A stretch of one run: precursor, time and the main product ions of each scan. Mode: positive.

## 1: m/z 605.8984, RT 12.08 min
200.950: 100; 226.949: 100; 265.960: 88; 336.934: 38; 158.964: 32; 129.986: 26; 172.117: 22; 476.182: 21; 502.876: 19; 164.144: 19; 306.935: 19; 354.880: 18; 603.411: 18; 447.901: 18; 350.235: 17; 267.074: 17; 270.968: 17; 430.909: 17; 268.931: 16; 456.882: 16; 115.074: 16; 298.910: 15; 336.973: 15; 466.869: 15; 197.970: 14; 132.983: 14; 393.179: 14; 130.996: 13; 231.099: 13; 364.345: 13; 269.999: 13; 266.973: 12; 378.919: 12; 537.394: 12; 531.445: 11; 271.866: 11

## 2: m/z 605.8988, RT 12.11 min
226.950: 100; 265.959: 97; 200.950: 68; 129.988: 30; 197.971: 27; 266.959: 20; 198.947: 19; 430.923: 19; 279.163: 19; 357.174: 19; 603.292: 18; 130.989: 18; 603.426: 18; 294.932: 17; 194.998: 16; 371.882: 16; 303.243: 16; 604.372: 16; 268.959: 15; 336.921: 15; 242.050: 15; 523.196: 15; 305.100: 14; 353.101: 14; 397.095: 14; 329.030: 13; 107.969: 13; 158.094: 13; 366.913: 13; 242.918: 12; 294.143: 12; 233.051: 12; 473.388: 12; 567.434: 12; 158.957: 11; 215.979: 11

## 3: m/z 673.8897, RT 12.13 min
226.949: 100; 200.950: 64; 265.960: 42; 336.928: 39; 158.963: 36; 242.924: 17; 336.010: 16; 404.910: 16; 197.976: 16; 267.961: 15; 362.911: 15; 176.966: 14; 297.186: 14; 201.954: 14; 266.968: 14; 611.859: 13; 434.892: 13; 469.915: 13; 437.187: 12; 265.788: 12; 375.945: 12; 160.968: 11; 400.192: 11; 499.242: 11; 243.944: 11; 605.280: 11; 268.945: 11; 227.955: 10; 129.987: 10; 107.965: 10; 472.898: 10; 442.501: 9; 473.905: 9; 607.461: 9; 477.887: 9; 504.870: 9

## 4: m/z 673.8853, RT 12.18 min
200.952: 100; 226.952: 84; 265.966: 47; 158.963: 40; 129.990: 29; 336.921: 21; 430.924: 20; 404.915: 19; 227.960: 17; 381.016: 17; 242.929: 16; 456.872: 16; 231.055: 16; 312.305: 15; 244.946: 15; 447.894: 15; 381.086: 15; 671.473: 15; 378.906: 14; 249.163: 14; 333.942: 14; 243.946: 13; 281.975: 13; 547.478: 13; 232.127: 13; 294.930: 13; 537.272: 12; 197.967: 12; 216.921: 12; 268.955: 12; 401.941: 11; 539.290: 11; 266.970: 11; 573.293: 11; 420.898: 10; 579.917: 10

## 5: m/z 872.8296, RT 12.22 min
226.950: 100; 566.889: 53; 430.916: 44; 702.879: 37; 158.964: 27; 634.875: 25; 431.915: 23; 362.928: 21; 498.903: 17; 840.710: 15; 616.052: 13; 838.833: 13; 135.057: 13; 770.890: 13; 659.607: 13; 294.936: 12; 605.908: 12; 734.820: 12; 679.359: 11; 363.917: 11; 600.868: 11; 348.934: 10; 500.894: 10; 770.847: 10; 870.766: 10; 293.131: 9; 777.823: 9; 669.838: 9; 287.098: 9; 447.893: 9; 452.022: 9; 478.323: 9; 479.154: 8; 567.873: 8; 673.898: 8; 568.893: 8

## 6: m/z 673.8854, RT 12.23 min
265.962: 100; 200.953: 95; 226.948: 85; 158.966: 40; 129.990: 31; 336.922: 29; 401.925: 25; 297.159: 22; 264.929: 19; 442.987: 18; 197.972: 18; 106.950: 17; 430.898: 16; 450.863: 16; 451.201: 16; 221.967: 15; 641.411: 15; 362.923: 15; 392.155: 15; 527.705: 14; 515.895: 14; 571.122: 14; 349.276: 14; 404.906: 13; 227.964: 13; 430.913: 13; 446.887: 13; 203.025: 12; 251.095: 12; 538.933: 12; 437.197: 12; 438.179: 12; 582.896: 12; 590.276: 12; 670.652: 12; 266.958: 11

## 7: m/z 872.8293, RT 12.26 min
226.951: 100; 362.922: 31; 294.937: 29; 430.907: 24; 158.963: 17; 634.874: 17; 464.929: 15; 566.891: 14; 635.904: 13; 568.894: 12; 498.904: 12; 515.895: 12; 469.912: 11; 490.857: 11; 702.864: 11; 838.844: 11; 421.257: 11; 432.805: 10; 437.180: 10; 337.161: 10; 363.930: 10; 869.745: 10; 333.949: 9; 695.814: 9; 227.958: 9; 771.857: 9; 870.793: 9; 597.157: 9; 650.810: 9; 701.853: 9; 401.927: 9; 417.378: 9; 429.182: 9; 668.161: 8; 770.853: 8; 802.600: 8

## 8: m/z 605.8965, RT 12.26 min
200.952: 100; 226.953: 88; 265.960: 77; 242.930: 41; 294.930: 37; 158.962: 32; 336.940: 24; 375.948: 22; 215.969: 20; 228.951: 19; 198.954: 18; 198.985: 18; 132.986: 18; 345.134: 18; 129.987: 17; 266.981: 17; 311.939: 17; 243.950: 17; 434.890: 16; 507.298: 16; 230.925: 16; 536.243: 16; 544.998: 16; 197.976: 15; 362.938: 15; 310.907: 15; 393.315: 14; 404.909: 14; 130.988: 14; 314.218: 14; 364.168: 14; 548.246: 13; 472.374: 13; 603.428: 13; 523.089: 11; 174.934: 8

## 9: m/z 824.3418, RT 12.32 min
226.951: 100; 158.962: 38; 401.911: 29; 294.938: 29; 430.914: 27; 702.851: 25; 362.936: 24; 770.880: 23; 265.963: 22; 296.943: 21; 420.893: 21; 537.918: 21; 556.850: 20; 472.930: 19; 200.961: 19; 559.148: 19; 821.628: 18; 469.925: 17; 488.861: 17; 129.983: 17; 216.918: 16; 363.929: 16; 744.835: 16; 333.942: 15; 554.907: 15; 606.924: 15; 691.009: 15; 634.926: 14; 624.868: 14; 566.883: 13; 621.344: 13; 741.872: 13; 431.932: 12; 532.890: 12; 542.924: 12; 755.448: 12

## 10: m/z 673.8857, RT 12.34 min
226.950: 100; 265.960: 61; 200.950: 41; 158.967: 34; 336.929: 32; 447.912: 19; 362.924: 18; 405.954: 16; 267.055: 16; 638.963: 16; 195.107: 15; 504.862: 15; 329.252: 14; 404.915: 14; 266.982: 14; 197.974: 13; 221.961: 13; 485.895: 13; 227.946: 13; 242.922: 13; 266.976: 13; 226.992: 12; 541.412: 12; 168.043: 12; 302.216: 12; 174.934: 12; 195.057: 12; 298.925: 12; 264.965: 11; 393.224: 11; 502.717: 11; 607.997: 11; 393.303: 11; 557.041: 11; 401.940: 11; 671.400: 11

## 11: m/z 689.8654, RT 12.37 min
226.949: 100; 158.969: 45; 362.926: 40; 430.918: 38; 634.877: 30; 542.914: 21; 336.929: 18; 605.906: 17; 619.540: 16; 608.874: 15; 265.970: 14; 687.450: 14; 385.254: 13; 420.884: 12; 556.868: 12; 401.943: 12; 211.098: 12; 472.898: 12; 273.142: 11; 686.443: 11; 404.908: 11; 543.007: 11; 152.132: 10; 469.929: 10; 352.895: 10; 200.955: 9; 609.878: 9; 613.269: 9; 418.985: 9; 468.231: 9; 541.899: 9; 566.877: 9; 380.895: 9; 489.878: 9; 540.885: 9; 673.895: 9

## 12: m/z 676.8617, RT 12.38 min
226.949: 100; 404.914: 65; 336.922: 54; 265.960: 48; 200.955: 41; 362.927: 27; 472.903: 26; 469.933: 25; 174.941: 25; 129.987: 24; 402.940: 22; 379.897: 19; 411.074: 19; 130.999: 19; 515.877: 19; 111.007: 18; 231.254: 17; 266.962: 17; 474.959: 16; 609.449: 16; 243.944: 16; 158.957: 15; 270.978: 15; 498.895: 15; 337.916: 14; 401.937: 14; 470.929: 14; 242.919: 14; 311.004: 14; 431.918: 14; 378.900: 14; 243.139: 13; 399.289: 13; 446.798: 13; 608.874: 13; 268.811: 12

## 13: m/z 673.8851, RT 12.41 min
265.964: 100; 226.952: 83; 200.949: 61; 336.927: 39; 401.944: 24; 239.963: 23; 362.928: 22; 151.039: 21; 294.953: 21; 268.990: 21; 330.242: 20; 370.867: 19; 267.970: 18; 158.976: 17; 670.553: 17; 404.929: 16; 432.370: 16; 46.024: 16; 660.885: 16; 46.053: 15; 167.834: 15; 378.920: 15; 511.438: 15; 576.183: 15; 420.889: 14; 572.873: 14; 197.968: 13; 242.925: 13; 266.019: 13; 672.338: 12; 279.154: 12; 130.988: 12; 352.900: 11; 447.922: 11; 557.383: 11; 583.871: 11

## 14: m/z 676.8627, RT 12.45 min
336.929: 100; 404.921: 42; 226.950: 41; 430.919: 31; 362.924: 29; 200.952: 25; 265.962: 25; 270.979: 22; 472.904: 19; 469.925: 19; 307.160: 15; 401.932: 15; 409.313: 15; 294.941: 14; 228.951: 14; 405.161: 14; 130.983: 14; 403.932: 13; 514.869: 13; 403.039: 13; 446.988: 12; 540.888: 12; 174.928: 12; 242.926: 12; 380.961: 12; 447.900: 12; 515.893: 12; 432.921: 12; 333.945: 11; 378.905: 11; 589.879: 11; 379.934: 11; 474.899: 11; 643.413: 10; 310.928: 10; 335.205: 10

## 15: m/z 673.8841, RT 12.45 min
265.962: 100; 226.951: 80; 200.951: 67; 336.927: 29; 294.940: 25; 430.913: 25; 310.929: 18; 150.130: 17; 328.166: 16; 130.988: 16; 106.948: 16; 197.972: 16; 401.941: 16; 129.990: 15; 158.962: 15; 121.098: 15; 357.156: 15; 362.924: 15; 447.889: 15; 218.924: 15; 404.914: 14; 469.924: 14; 337.929: 14; 201.957: 13; 340.377: 13; 266.941: 12; 488.874: 12; 572.840: 12; 353.192: 12; 433.915: 11; 393.295: 10; 643.186: 10; 508.930: 10; 437.206: 9; 509.932: 9; 517.021: 9

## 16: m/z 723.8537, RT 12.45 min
226.952: 100; 158.961: 27; 430.912: 25; 404.913: 21; 498.930: 18; 393.291: 17; 135.052: 16; 668.505: 16; 172.123: 16; 336.933: 16; 657.365: 16; 721.421: 16; 362.939: 15; 685.439: 15; 537.914: 14; 227.952: 14; 448.917: 14; 469.920: 14; 692.918: 14; 363.924: 14; 687.439: 14; 333.949: 14; 408.919: 13; 436.843: 13; 472.932: 13; 470.921: 13; 129.981: 13; 566.882: 13; 431.063: 12; 431.917: 12; 685.426: 12; 721.474: 12; 244.921: 12; 447.901: 12; 213.007: 12; 515.905: 12

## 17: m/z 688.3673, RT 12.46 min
226.949: 100; 430.918: 64; 158.964: 34; 537.914: 28; 685.436: 27; 420.895: 23; 685.515: 23; 362.931: 23; 480.903: 21; 473.928: 20; 498.902: 20; 566.876: 20; 198.965: 20; 444.257: 19; 352.913: 17; 420.864: 17; 363.926: 17; 677.871: 17; 401.994: 17; 686.662: 16; 404.915: 16; 540.863: 16; 265.958: 15; 371.078: 15; 447.224: 15; 554.236: 15; 620.555: 14; 624.850: 14; 132.988: 14; 486.984: 14; 379.917: 14; 683.042: 14; 422.888: 13; 669.158: 13; 469.920: 13; 568.907: 13

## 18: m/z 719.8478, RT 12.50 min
226.951: 100; 265.963: 34; 379.915: 29; 336.930: 23; 242.927: 21; 158.962: 21; 447.900: 20; 174.938: 17; 294.953: 17; 189.089: 16; 634.888: 15; 651.302: 15; 401.945: 15; 227.958: 14; 421.911: 14; 498.894: 14; 266.961: 13; 366.320: 13; 616.550: 13; 716.554: 13; 529.064: 12; 200.957: 12; 355.057: 12; 310.916: 11; 449.351: 11; 363.928: 11; 381.299: 11; 393.303: 11; 313.135: 11; 540.900: 11; 717.519: 11; 243.943: 10; 260.937: 10; 326.222: 10; 673.897: 10; 404.942: 10

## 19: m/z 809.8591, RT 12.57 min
226.950: 100; 150.127: 55; 265.958: 52; 401.938: 45; 404.919: 41; 472.902: 40; 336.923: 29; 200.955: 24; 362.939: 24; 408.300: 21; 469.923: 19; 583.876: 19; 378.894: 16; 566.875: 16; 436.868: 16; 270.989: 15; 266.968: 15; 540.875: 15; 158.962: 15; 129.987: 15; 379.925: 15; 537.916: 15; 538.917: 15; 380.965: 14; 443.930: 14; 597.945: 14; 337.929: 14; 424.954: 14; 501.933: 14; 217.105: 14; 294.932: 14; 403.968: 14; 363.925: 13; 333.945: 13; 692.824: 13; 242.926: 13

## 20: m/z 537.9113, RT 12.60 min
200.951: 100; 265.958: 60; 129.986: 54; 226.949: 35; 158.964: 22; 536.334: 20; 282.309: 15; 197.974: 14; 285.108: 12; 226.983: 12; 242.935: 12; 268.991: 12; 264.933: 11; 300.911: 11; 535.308: 11; 198.948: 10; 298.915: 10; 477.310: 10; 500.458: 9; 293.210: 9; 236.988: 9; 495.312: 8; 519.350: 8; 268.949: 8; 336.931: 8; 132.989: 6; 371.159: 6; 448.353: 6; 509.622: 4

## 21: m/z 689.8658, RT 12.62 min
226.951: 100; 619.531: 50; 430.911: 38; 265.960: 33; 158.964: 29; 687.444: 27; 216.926: 25; 385.274: 25; 294.933: 24; 566.881: 23; 420.884: 21; 333.957: 20; 406.909: 20; 404.913: 19; 621.537: 18; 620.521: 17; 362.929: 17; 488.869: 17; 462.876: 16; 244.221: 16; 135.004: 16; 270.982: 15; 441.928: 15; 444.950: 15; 363.936: 14; 641.839: 14; 541.895: 14; 676.890: 14; 378.901: 14; 556.857: 14; 608.884: 14; 281.929: 13; 393.292: 13; 386.317: 13; 346.955: 12; 419.018: 12

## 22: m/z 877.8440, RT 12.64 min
226.949: 100; 401.937: 42; 430.910: 39; 362.923: 31; 336.930: 26; 265.965: 22; 608.898: 22; 540.888: 21; 472.897: 19; 469.926: 16; 509.918: 15; 420.893: 14; 242.922: 13; 500.898: 13; 333.950: 13; 432.932: 13; 446.873: 13; 719.864: 12; 566.910: 12; 235.171: 11; 404.917: 11; 582.864: 11; 605.891: 11; 537.921: 11; 158.964: 11; 606.905: 11; 90.979: 10; 228.960: 10; 365.026: 10; 431.911: 10; 674.874: 10; 677.829: 10; 295.952: 10; 261.047: 10; 294.936: 10; 363.919: 10

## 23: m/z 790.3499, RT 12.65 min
226.951: 100; 430.911: 39; 136.009: 17; 472.907: 17; 449.900: 16; 498.910: 16; 544.863: 16; 447.905: 15; 788.633: 15; 158.962: 15; 448.880: 15; 670.177: 15; 530.997: 14; 702.896: 13; 719.198: 13; 240.108: 12; 522.588: 12; 406.957: 12; 634.875: 12; 362.920: 12; 395.140: 12; 469.933: 12; 294.949: 11; 673.959: 11; 566.894: 11; 242.919: 11; 741.872: 11; 310.913: 10; 404.910: 10; 499.923: 10; 379.906: 10; 515.901: 10; 653.869: 10; 446.877: 10; 335.945: 10; 384.043: 10

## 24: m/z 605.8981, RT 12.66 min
200.949: 100; 226.952: 52; 158.961: 40; 362.928: 35; 336.931: 24; 404.914: 23; 265.961: 22; 132.992: 20; 266.307: 18; 231.068: 17; 129.988: 17; 337.115: 17; 438.190: 16; 573.161: 15; 242.918: 15; 280.188: 14; 603.406: 14; 197.972: 14; 267.959: 14; 198.980: 12; 479.222: 12; 266.970: 11; 379.915: 11; 150.125: 11; 366.905: 11; 298.920: 10; 540.475: 10; 301.202: 10; 430.921: 10; 250.161: 10; 302.208: 10; 375.934: 10; 418.340: 9; 438.861: 9; 603.532: 8; 604.363: 8

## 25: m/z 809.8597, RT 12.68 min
226.951: 100; 150.127: 45; 401.936: 44; 200.955: 36; 404.908: 32; 472.898: 31; 430.914: 30; 336.925: 29; 158.961: 23; 265.960: 22; 540.885: 20; 151.137: 20; 787.861: 19; 362.924: 19; 469.924: 18; 145.051: 17; 420.883: 17; 447.981: 16; 438.866: 15; 627.095: 15; 294.932: 15; 570.850: 15; 650.849: 15; 639.138: 14; 170.960: 14; 242.927: 14; 400.897: 13; 434.951: 13; 498.922: 13; 254.979: 13; 466.182: 13; 584.486: 13; 608.207: 13; 609.882: 13; 634.877: 13; 692.838: 13

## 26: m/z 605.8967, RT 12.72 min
200.952: 100; 265.963: 67; 226.951: 65; 336.928: 44; 129.987: 32; 158.964: 28; 197.975: 21; 198.980: 20; 375.348: 19; 300.005: 15; 319.115: 15; 547.620: 15; 266.971: 14; 603.426: 14; 385.311: 14; 310.924: 14; 245.142: 13; 222.985: 13; 227.961: 13; 298.917: 13; 369.247: 13; 430.910: 12; 537.321: 12; 379.924: 12; 380.878: 12; 294.935: 11; 447.896: 11; 218.914: 11; 287.117: 10; 431.939: 10; 378.904: 10; 282.312: 10; 300.916: 10; 196.974: 10; 249.159: 9; 333.963: 9

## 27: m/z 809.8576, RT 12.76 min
226.952: 100; 430.915: 70; 265.961: 66; 362.928: 43; 150.128: 32; 336.923: 32; 401.934: 28; 540.882: 27; 301.197: 20; 270.978: 20; 129.986: 19; 174.937: 19; 277.183: 19; 673.904: 19; 268.959: 18; 333.958: 18; 649.927: 18; 205.902: 18; 380.193: 18; 469.926: 18; 807.559: 18; 472.899: 17; 432.924: 17; 438.117: 17; 486.897: 16; 537.909: 16; 363.925: 16; 447.906: 16; 437.176: 16; 624.852: 15; 470.913: 15; 634.875: 15; 266.962: 14; 378.913: 14; 402.949: 14; 452.327: 14

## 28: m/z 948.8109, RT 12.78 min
226.950: 100; 676.865: 47; 744.847: 28; 809.874: 28; 469.924: 22; 702.855: 22; 243.937: 22; 812.856: 21; 498.922: 19; 566.866: 18; 673.906: 18; 576.927: 17; 770.817: 17; 543.993: 16; 310.902: 16; 634.874: 16; 721.553: 16; 941.347: 16; 362.925: 15; 608.906: 15; 430.921: 15; 514.881: 15; 540.879: 15; 741.316: 15; 455.170: 14; 242.923: 14; 515.062: 14; 632.879: 13; 742.861: 13; 880.852: 13; 378.888: 13; 753.924: 13; 401.949: 12; 605.887: 12; 812.805: 12; 651.549: 12

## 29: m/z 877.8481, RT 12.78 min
226.950: 100; 265.961: 58; 430.911: 35; 362.925: 33; 787.831: 27; 404.922: 26; 378.891: 23; 401.938: 22; 235.143: 21; 634.913: 20; 158.965: 19; 472.900: 18; 540.867: 18; 760.819: 17; 608.875: 17; 171.937: 16; 333.952: 16; 431.926: 15; 605.892: 15; 677.885: 15; 773.652: 15; 200.951: 15; 210.054: 14; 469.927: 14; 605.932: 14; 228.950: 14; 242.928: 14; 447.917: 14; 245.079: 14; 289.147: 13; 308.052: 12; 336.926: 12; 537.901: 12; 474.927: 12; 772.861: 12; 634.865: 11

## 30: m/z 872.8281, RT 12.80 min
226.949: 100; 498.898: 64; 362.924: 47; 430.914: 45; 158.961: 36; 566.938: 36; 770.848: 36; 566.888: 33; 634.983: 23; 431.921: 21; 608.864: 19; 208.164: 18; 870.993: 18; 354.910: 18; 787.816: 18; 517.966: 17; 838.838: 17; 90.975: 17; 706.831: 17; 420.884: 16; 634.870: 16; 242.925: 16; 734.880: 15; 787.140: 15; 294.937: 15; 414.288: 14; 529.882: 13; 228.962: 13; 666.847: 13; 728.820: 12; 771.841: 12; 352.899: 12; 600.857: 12; 464.198: 12; 837.928: 12; 229.218: 11

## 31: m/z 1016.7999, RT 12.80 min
226.949: 100; 838.824: 32; 430.923: 27; 362.929: 26; 741.877: 23; 880.851: 22; 673.906: 19; 294.888: 19; 742.899: 18; 809.861: 18; 265.963: 18; 566.902: 18; 472.913: 18; 242.923: 17; 746.870: 16; 537.081: 16; 702.883: 16; 855.742: 15; 378.881: 15; 719.886: 15; 882.852: 14; 877.833: 14; 949.357: 14; 256.956: 14; 365.790: 14; 715.855: 14; 778.837: 14; 744.810: 13; 846.644: 13; 743.876: 13; 948.817: 13; 1016.812: 12; 426.488: 12; 663.562: 12; 899.804: 12; 605.896: 12

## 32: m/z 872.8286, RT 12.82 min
226.951: 100; 362.930: 72; 430.912: 43; 158.966: 27; 838.836: 19; 296.942: 19; 566.898: 18; 770.859: 18; 498.895: 17; 702.869: 16; 227.958: 15; 446.893: 14; 498.962: 11; 870.736: 11; 265.948: 10; 772.835: 10; 673.892: 9; 869.718: 9; 461.006: 9; 537.903: 9; 741.523: 9; 228.957: 9; 479.899: 9; 463.107: 8; 634.871: 8; 401.926: 8; 529.899: 8; 562.120: 8; 431.919: 8; 494.930: 8; 872.828: 8; 706.933: 8; 409.108: 7; 447.914: 7; 668.849: 7; 830.835: 7

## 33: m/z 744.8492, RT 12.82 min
430.910: 100; 472.900: 78; 226.949: 70; 362.928: 63; 336.928: 59; 404.908: 56; 469.920: 51; 242.925: 51; 265.957: 50; 401.947: 50; 200.946: 49; 158.958: 44; 613.125: 42; 744.840: 39; 702.879: 37; 294.944: 33; 605.903: 33; 508.921: 32; 430.916: 31; 473.896: 28; 378.831: 28; 381.302: 28; 537.912: 27; 446.887: 27; 447.903: 26; 474.948: 26; 552.980: 25; 334.961: 25; 541.917: 24; 619.117: 24; 377.214: 22; 441.915: 22; 471.928: 22; 566.872: 22; 406.953: 22; 514.869: 22

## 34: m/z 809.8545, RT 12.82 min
226.950: 100; 362.927: 61; 430.916: 61; 265.964: 52; 336.922: 44; 472.904: 43; 469.922: 43; 294.936: 37; 379.901: 34; 150.129: 30; 401.945: 28; 540.893: 27; 242.917: 26; 404.920: 26; 498.896: 26; 158.963: 23; 129.980: 21; 310.913: 19; 609.887: 19; 200.954: 19; 537.912: 18; 595.873: 18; 783.873: 18; 434.881: 17; 698.245: 17; 545.304: 16; 567.123: 16; 719.850: 16; 491.923: 16; 465.212: 16; 492.851: 16; 378.928: 15; 227.956: 15; 495.399: 15; 377.287: 14; 692.828: 14

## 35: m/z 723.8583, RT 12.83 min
226.951: 100; 158.963: 47; 200.954: 37; 362.931: 30; 430.915: 29; 404.908: 28; 605.906: 27; 719.855: 21; 540.923: 21; 685.427: 19; 510.911: 18; 228.288: 18; 431.913: 18; 471.936: 18; 307.229: 17; 363.943: 17; 520.992: 17; 537.898: 17; 393.307: 17; 656.635: 17; 197.980: 16; 420.885: 16; 446.903: 16; 451.108: 16; 385.222: 15; 401.935: 15; 265.966: 15; 336.928: 15; 498.921: 15; 634.892: 15; 639.853: 15; 379.913: 15; 540.875: 15; 313.269: 14; 515.899: 14; 709.799: 14

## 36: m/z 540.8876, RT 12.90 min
200.952: 100; 226.948: 39; 265.964: 35; 158.969: 31; 174.936: 26; 129.991: 23; 216.923: 20; 352.911: 19; 135.001: 19; 283.272: 19; 266.951: 18; 539.353: 18; 136.962: 18; 538.591: 18; 267.114: 17; 538.249: 16; 197.975: 15; 195.057: 15; 319.296: 14; 323.127: 14; 420.889: 14; 539.251: 14; 265.221: 14; 310.917: 14; 243.937: 13; 268.961: 13; 311.925: 13; 467.266: 12; 379.928: 12; 398.875: 12; 243.217: 11; 427.303: 11; 268.938: 11; 427.216: 11; 374.089: 10; 160.138: 7

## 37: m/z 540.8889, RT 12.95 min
200.953: 100; 226.949: 41; 336.926: 37; 265.964: 36; 135.003: 18; 266.962: 17; 201.966: 14; 227.961: 13; 294.985: 12; 158.965: 12; 293.094: 11; 184.109: 11; 338.940: 11; 282.306: 11; 129.987: 10; 538.264: 10; 243.939: 10; 294.942: 10; 447.919: 10; 472.920: 10; 297.128: 9; 404.912: 9; 271.032: 9; 336.687: 9; 471.117: 9; 159.968: 8; 362.926: 8; 474.973: 8; 270.973: 8; 197.981: 8; 403.932: 8; 379.919: 7; 268.955: 7; 333.946: 6; 130.090: 5; 303.984: 5

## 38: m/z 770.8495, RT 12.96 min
226.953: 100; 362.929: 43; 430.917: 41; 294.939: 19; 498.904: 12; 158.967: 10; 363.925: 6; 228.960: 6; 295.950: 5; 634.879: 5; 566.896: 5; 431.926: 4; 567.881: 4; 227.951: 3; 364.926: 3; 702.842: 3; 71.083: 3; 432.918: 3; 219.099: 3; 206.146: 2; 297.954: 2; 651.885: 2; 515.898: 2; 499.903: 2

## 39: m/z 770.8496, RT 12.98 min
226.952: 100; 362.928: 59; 430.917: 38; 294.941: 17; 158.965: 11; 498.908: 11; 566.886: 8; 363.931: 7; 702.862: 6; 634.883: 5; 500.910: 4; 227.957: 3; 364.928: 3; 431.917: 3; 434.913: 3; 701.540: 2; 634.792: 2; 703.845: 2; 432.939: 2; 425.850: 2; 572.176: 2; 477.890: 2

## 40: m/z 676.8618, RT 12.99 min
226.951: 100; 336.927: 96; 200.954: 71; 472.904: 63; 404.916: 61; 362.930: 51; 469.922: 45; 430.917: 39; 583.878: 37; 265.965: 34; 268.970: 28; 401.932: 27; 379.910: 26; 205.090: 24; 381.301: 24; 434.925: 22; 301.201: 22; 540.938: 22; 474.939: 22; 635.881: 22; 158.972: 21; 309.968: 21; 419.256: 21; 539.971: 21; 311.284: 21; 235.136: 20; 566.916: 20; 268.945: 20; 267.968: 20; 332.011: 20; 174.940: 19; 242.929: 19; 540.899: 19; 296.118: 17; 470.928: 17; 294.939: 17

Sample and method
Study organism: Scleractinia
Acquired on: maXis
Preparation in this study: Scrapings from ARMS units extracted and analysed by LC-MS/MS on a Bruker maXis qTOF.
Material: ARMS unit scrapings
Setting: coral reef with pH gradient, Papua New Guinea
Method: maXis qTOF LC-MS
Study: Papua New Guinea pH gradient ARMS
